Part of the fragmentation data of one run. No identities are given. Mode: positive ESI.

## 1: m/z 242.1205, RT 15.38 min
above 50% of base peak	224.085 / 182.026
20-50%	196.216
5-20%	225.068 / 210.163 / 184.151 / 206.166 / 146.996 / 80.930 / 213.867 / 200.904 / 155.091 / 183.092 / 124.153 / 164.817 / 207.135 / 96.010 / 153.990 / 128.168 / 200.118
below 5%	169.127 / 166.142

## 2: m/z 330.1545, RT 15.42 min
above 50% of base peak	207.086
20-50%	312.363 / 268.303 / 185.947
5-20%	313.202 / 187.167 / 233.192 / 272.179 / 270.225 / 258.079 / 137.028 / 145.110 / 188.095 / 259.130
below 5%	244.983 / 198.094 / 255.097 / 247.037 / 286.311 / 181.142 / 288.990

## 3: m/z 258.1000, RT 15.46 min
above 50% of base peak	241.133
20-50%	240.288
5-20%	199.043 / 181.872 / 189.832 / 215.154 / 190.922 / 239.174 / 128.995 / 144.998 / 217.068 / 222.109 / 223.206 / 169.170
below 5%	170.063 / 185.995

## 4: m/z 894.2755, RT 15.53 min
above 50% of base peak	808.961 / 799.299 / 876.340 / 429.180
20-50%	835.618 / 836.438 / 875.698 / 879.147 / 809.760 / 445.181 / 877.047 / 859.330 / 572.289 / 815.441 / 558.157 / 490.966 / 576.394 / 355.152 / 884.474 / 723.952 / 541.294 / 279.175 / 449.976 / 833.892
5-20%	613.225 / 449.070 / 699.719 / 703.870 / 459.272 / 757.856 / 654.881 / 867.161 / 446.182 / 519.226 / 765.988 / 858.724

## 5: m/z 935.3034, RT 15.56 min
above 50% of base peak	849.921 / 899.118 / 875.459 / 799.272 / 768.617
20-50%	767.299 / 918.321 / 850.919 / 821.311 / 916.802 / 688.933 / 495.214 / 872.034 / 877.503 / 384.471 / 647.613 / 548.456 / 894.240 / 712.852 / 802.813 / 814.199 / 721.935 / 805.736 / 917.639 / 787.663 / 692.610 / 673.142
5-20%	795.589 / 208.781 / 599.329 / 718.834 / 791.468 / 562.807 / 804.633 / 726.046 / 467.427

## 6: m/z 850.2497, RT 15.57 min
above 50% of base peak	355.070
20-50%	341.018 / 285.010 / 281.051 / 359.029 / 299.061
5-20%	266.999 / 223.065 / 149.045 / 429.088 / 225.044 / 415.034 / 371.104

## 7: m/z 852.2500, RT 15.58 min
above 50% of base peak	817.207 / 355.019
20-50%	816.542 / 357.038 / 356.101 / 447.066
5-20%	371.116 / 505.124 / 445.236 / 431.160 / 429.031 / 373.072 / 503.205 / 578.129 / 281.102 / 446.191 / 430.063 / 504.118 / 282.084 / 372.073 / 266.988 / 815.299 / 579.144 / 283.048 / 340.993 / 299.203
below 5%	223.172 / 297.081

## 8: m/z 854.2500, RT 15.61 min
above 50% of base peak	819.075
20-50%	357.032 / 355.061
5-20%	359.051 / 356.105 / 818.033 / 432.091 / 447.104 / 373.103 / 358.091 / 448.138 / 507.044 / 505.146 / 372.191 / 431.176 / 283.130 / 506.151 / 816.918 / 449.216 / 343.060 / 374.084 / 430.052 / 300.095 / 581.145 / 433.096
below 5%	579.266 / 282.076 / 446.134 / 375.107 / 299.040 / 222.970

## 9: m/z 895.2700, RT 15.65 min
above 50% of base peak	880.400 / 879.018
20-50%	549.238 / 673.044 / 503.936 / 444.425 / 834.513 / 559.101 / 451.044 / 359.040
5-20%	449.047 / 340.903 / 877.473 / 519.073 / 375.034 / 526.318 / 447.902 / 449.971 / 836.330 / 672.298 / 656.793 / 809.411
below 5%	812.749 / 709.149

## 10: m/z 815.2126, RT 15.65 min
above 50% of base peak	355.089 / 797.567 / 503.166
20-50%	281.089 / 796.534 / 581.355 / 428.926 / 755.785 / 723.190 / 558.870 / 441.179 / 678.254
5-20%	339.116 / 727.606 / 647.513 / 267.005 / 798.841 / 679.117 / 773.021 / 729.814 / 785.444 / 724.754 / 783.490 / 601.681 / 771.352 / 677.399 / 615.700 / 268.996 / 660.740 / 589.743 / 645.673 / 779.447
below 5%	577.465 / 788.502

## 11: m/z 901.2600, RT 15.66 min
above 50% of base peak	885.170 / 355.240 / 815.006
20-50%	575.984 / 589.213 / 678.125 / 866.458 / 841.429 / 553.641 / 727.612 / 428.097 / 465.686 / 838.809 / 673.613 / 718.491 / 836.946
5-20%	503.060 / 770.725 / 857.951 / 801.651 / 781.529 / 327.141 / 899.572 / 583.295 / 787.023 / 500.438 / 864.463 / 761.593 / 346.367 / 354.171 / 512.935 / 519.194 / 371.184 / 628.573 / 842.232 / 343.424

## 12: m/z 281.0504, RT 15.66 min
above 50% of base peak	263.169 / 206.998 / 206.018
20-50%	267.170 / 222.940 / 239.285
5-20%	105.007 / 205.243 / 220.743 / 147.095 / 97.134 / 167.064 / 268.967 / 83.053 / 150.840 / 265.014 / 196.907 / 155.071
below 5%	184.196 / 240.091

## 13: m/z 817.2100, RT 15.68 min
above 50% of base peak	782.197
20-50%	799.667
5-20%	687.365 / 547.358 / 731.556 / 343.131 / 397.374 / 800.490 / 697.914 / 431.127 / 701.615 / 415.141 / 569.361 / 775.968 / 357.014
below 5%	461.404

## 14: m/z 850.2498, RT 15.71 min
above 50% of base peak	355.070
20-50%	341.017 / 285.009 / 281.052 / 359.029 / 299.061
5-20%	225.043 / 149.045 / 267.000 / 223.065 / 615.032 / 416.659 / 235.029 / 533.709 / 546.393 / 240.272
below 5%	333.013 / 147.842

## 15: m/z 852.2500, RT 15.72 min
above 50% of base peak	816.983
20-50%	355.067 / 357.103 / 356.059
5-20%	447.096 / 371.244 / 431.048 / 445.109 / 373.071 / 429.093 / 281.030 / 815.505 / 372.092 / 505.105 / 521.052 / 503.161
below 5%	579.113 / 341.079 / 267.059 / 578.121 / 297.179 / 285.015

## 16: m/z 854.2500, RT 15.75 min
above 50% of base peak	819.131
20-50%	356.978 / 355.007 / 818.222
5-20%	356.096 / 373.199 / 357.981 / 358.961 / 447.076 / 430.966 / 372.166 / 580.190 / 505.084 / 446.094 / 343.093 / 281.013 / 374.105 / 371.147 / 507.090 / 448.074 / 270.045
below 5%	579.010 / 817.063 / 299.104 / 521.352 / 430.060 / 503.993 / 449.081

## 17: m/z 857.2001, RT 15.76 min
above 50% of base peak	822.127
20-50%	359.074 / 358.159 / 357.078 / 433.149 / 821.170 / 374.125
5-20%	446.175

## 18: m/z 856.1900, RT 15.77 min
above 50% of base peak	821.266 / 820.537
20-50%	357.074 / 358.057 / 359.140 / 819.357
5-20%	375.131 / 361.154 / 449.099 / 506.219 / 447.063 / 608.341 / 356.137 / 805.111 / 344.965 / 432.030 / 509.183 / 374.072 / 342.103 / 373.042 / 355.052 / 445.079 / 581.244 / 282.016 / 283.026 / 431.067

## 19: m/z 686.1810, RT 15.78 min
above 50% of base peak	355.070 / 223.064
20-50%	281.051 / 299.062
5-20%	285.010 / 429.089 / 225.043 / 341.018 / 359.029 / 266.999 / 371.101 / 297.082
below 5%	207.032

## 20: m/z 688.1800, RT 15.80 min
above 50% of base peak	357.068 / 355.070 / 223.064
20-50%	281.051 / 356.071 / 299.061 / 283.048 / 225.055 / 301.059
5-20%	285.010 / 431.087 / 282.052 / 224.064 / 300.062 / 343.016 / 287.007 / 341.017 / 361.026 / 359.029 / 429.090 / 267.000 / 286.010 / 227.039 / 342.018 / 297.082 / 430.089 / 207.032 / 149.045 / 226.044
below 5%	268.996 / 360.029 / 373.103

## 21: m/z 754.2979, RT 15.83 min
above 50% of base peak	355.057 / 593.056
5-20%	371.054 / 577.045
below 5%	591.581

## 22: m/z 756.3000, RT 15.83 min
above 50% of base peak	595.013 / 357.006
20-50%	355.001 / 594.121 / 356.083
5-20%	373.052 / 370.957 / 593.097 / 578.034
below 5%	579.077

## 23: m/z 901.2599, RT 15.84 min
above 50% of base peak	883.789 / 882.626 / 816.659 / 884.775 / 874.699 / 814.985 / 869.914 / 843.419
20-50%	840.633 / 763.353 / 713.749 / 893.472 / 872.785 / 601.560 / 892.518 / 697.932 / 765.141 / 309.217 / 729.553 / 813.954 / 841.411 / 407.339 / 865.523 / 857.809 / 855.923 / 855.061 / 279.190 / 585.351 / 685.825 / 812.653 / 844.194 / 737.467 / 780.162 / 754.437 / 787.490 / 541.403

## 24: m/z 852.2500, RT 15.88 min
above 50% of base peak	817.135
20-50%	355.015 / 357.179 / 816.250
5-20%	356.184 / 371.129 / 431.148 / 429.145 / 505.145 / 578.028 / 281.051 / 447.172 / 373.142 / 372.150 / 283.025 / 579.147 / 595.148 / 446.302 / 445.052 / 814.936 / 341.011 / 521.133 / 503.169 / 282.031
below 5%	391.283 / 504.112 / 834.232

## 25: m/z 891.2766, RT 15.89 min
above 50% of base peak	856.267 / 831.004
20-50%	828.590 / 559.062 / 595.253 / 721.194 / 337.175 / 802.442 / 873.766 / 806.391 / 417.388 / 832.717 / 307.289 / 805.713 / 874.507 / 649.284
5-20%	709.692 / 757.204 / 502.485 / 520.132 / 733.563 / 221.196 / 563.686 / 263.768 / 671.794 / 679.432 / 756.076 / 482.282 / 787.796 / 844.625 / 561.105 / 485.142 / 518.423 / 392.434 / 853.027 / 556.462

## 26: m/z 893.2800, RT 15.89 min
above 50% of base peak	874.644 / 875.654 / 808.288 / 621.553 / 832.545 / 591.487 / 787.624
20-50%	457.217 / 419.116 / 573.870 / 741.858 / 833.612 / 745.702 / 503.224 / 226.977 / 799.641 / 747.788 / 414.072 / 639.444 / 758.206 / 785.522 / 372.006 / 625.533 / 771.959 / 669.449 / 562.553 / 717.352 / 686.693 / 816.709 / 739.859 / 636.130 / 385.105 / 638.161
5-20%	469.882 / 545.290 / 417.302

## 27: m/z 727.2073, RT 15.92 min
above 50% of base peak	691.537 / 709.504 / 489.053 / 700.344 / 642.055
20-50%	409.386 / 416.315 / 683.734 / 613.638 / 296.167 / 708.595 / 685.182 / 612.590 / 665.751 / 681.604 / 271.173 / 663.183 / 487.498 / 710.565 / 457.281 / 639.421
5-20%	692.476 / 437.263 / 337.148 / 718.007 / 383.307 / 588.232 / 295.289 / 609.325 / 689.242 / 504.365 / 499.305 / 664.039 / 412.171 / 667.273 / 591.080

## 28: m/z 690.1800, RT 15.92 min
above 50% of base peak	357.067
20-50%	283.048 / 223.064 / 359.065 / 358.067 / 225.059 / 356.070 / 301.058 / 355.069 / 281.051 / 224.064 / 299.061 / 282.052
5-20%	287.007 / 300.061 / 431.088 / 284.048 / 227.041 / 343.014 / 433.085 / 285.048 / 302.058 / 285.012 / 432.086 / 226.059 / 268.997 / 361.022 / 303.056
below 5%	344.018 / 362.025 / 360.031 / 266.999 / 286.010 / 342.012

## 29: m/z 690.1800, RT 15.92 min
above 50% of base peak	357.000 / 373.121 / 359.002
20-50%	375.098 / 358.021 / 356.050 / 374.079 / 355.029 / 372.060 / 371.038
5-20%	673.086 / 431.076 / 299.163 / 432.065 / 268.968
below 5%	447.444 / 283.055 / 672.383

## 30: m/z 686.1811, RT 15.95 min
above 50% of base peak	355.070 / 223.064
20-50%	281.051 / 299.062
5-20%	429.088 / 225.043 / 285.010 / 341.017 / 359.029 / 266.999 / 207.032 / 297.082
below 5%	371.101

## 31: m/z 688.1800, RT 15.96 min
above 50% of base peak	357.067 / 355.070 / 223.064 / 281.051
20-50%	356.071 / 299.061 / 283.048 / 225.047 / 301.059 / 282.052 / 431.086
5-20%	224.064 / 300.062 / 285.009 / 287.007 / 266.999 / 207.032 / 343.014 / 341.016 / 286.010 / 361.028 / 429.090 / 297.083 / 268.992 / 359.029 / 342.016 / 227.039 / 430.089
below 5%	371.096

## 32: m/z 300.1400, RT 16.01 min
above 50% of base peak	283.237
20-50%	121.994 / 282.250 / 271.810 / 216.076 / 240.155
5-20%	125.940 / 151.983 / 263.868 / 131.146 / 99.034 / 135.948 / 224.994 / 66.932 / 147.153 / 277.001 / 244.146 / 281.286 / 194.173 / 162.091 / 289.101 / 168.000
below 5%	180.125 / 232.093 / 187.185

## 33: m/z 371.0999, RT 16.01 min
above 50% of base peak	285.010 / 355.070
20-50%	266.999
5-20%	320.854 / 281.052 / 330.853 / 299.060 / 149.045
below 5%	339.036

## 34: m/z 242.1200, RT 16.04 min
above 50% of base peak	224.170 / 182.188
20-50%	225.205 / 200.171 / 183.171 / 205.040
5-20%	184.136 / 169.037 / 196.110 / 123.990 / 109.149 / 206.007 / 128.061 / 119.038 / 185.181 / 159.166 / 168.085 / 81.104 / 106.066 / 199.119
below 5%	164.061 / 165.999

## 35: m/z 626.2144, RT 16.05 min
above 50% of base peak	355.070
20-50%	223.064 / 281.051 / 299.061 / 285.010 / 341.018
5-20%	359.029 / 266.999 / 225.043 / 429.087 / 371.101 / 149.045

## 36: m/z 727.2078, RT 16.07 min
above 50% of base peak	709.619 / 597.361 / 710.606 / 691.209
20-50%	667.320 / 701.626 / 708.742 / 718.125 / 555.570 / 642.404 / 700.274 / 698.608 / 693.593 / 608.311 / 641.623 / 591.021 / 187.224 / 639.526 / 427.373 / 653.473 / 423.257 / 480.113 / 681.434 / 611.491 / 659.165 / 278.146 / 668.459 / 468.378 / 533.268 / 711.213 / 485.248 / 669.607 / 643.944
5-20%	501.691 / 629.888 / 405.404

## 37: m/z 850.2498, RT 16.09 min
above 50% of base peak	355.077 / 815.201
20-50%	445.045 / 429.126 / 503.044 / 371.035 / 577.097
5-20%	281.048 / 519.160 / 814.598 / 341.112 / 813.697 / 285.038 / 266.973 / 223.058 / 297.052 / 593.135 / 358.751
below 5%	298.978 / 765.154

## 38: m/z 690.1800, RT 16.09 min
above 50% of base peak	357.067 / 223.063 / 283.050 / 359.064 / 225.059
20-50%	301.059 / 358.066 / 281.052 / 355.070 / 299.058 / 282.050 / 224.063
5-20%	287.006 / 343.016 / 356.070 / 285.012 / 639.124 / 286.010 / 412.650 / 149.843 / 519.288 / 104.967 / 328.952 / 590.850 / 523.667 / 270.871 / 207.875

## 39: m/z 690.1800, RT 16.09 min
above 50% of base peak	357.098 / 358.172 / 373.135
20-50%	375.165 / 359.097 / 374.179 / 371.254 / 356.139 / 355.161
5-20%	372.138 / 672.498 / 671.640 / 629.505 / 433.208 / 673.436 / 449.164 / 447.265 / 636.966 / 431.040 / 605.156 / 669.852
below 5%	592.615 / 448.146 / 286.158 / 400.149

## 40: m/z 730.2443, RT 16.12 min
above 50% of base peak	355.070 / 341.017
20-50%	359.028 / 285.009 / 281.051
5-20%	429.088 / 299.060 / 223.064 / 149.045 / 225.042 / 251.095 / 266.999
below 5%	221.085 / 371.097

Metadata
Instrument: LTQ Velos ETD
Run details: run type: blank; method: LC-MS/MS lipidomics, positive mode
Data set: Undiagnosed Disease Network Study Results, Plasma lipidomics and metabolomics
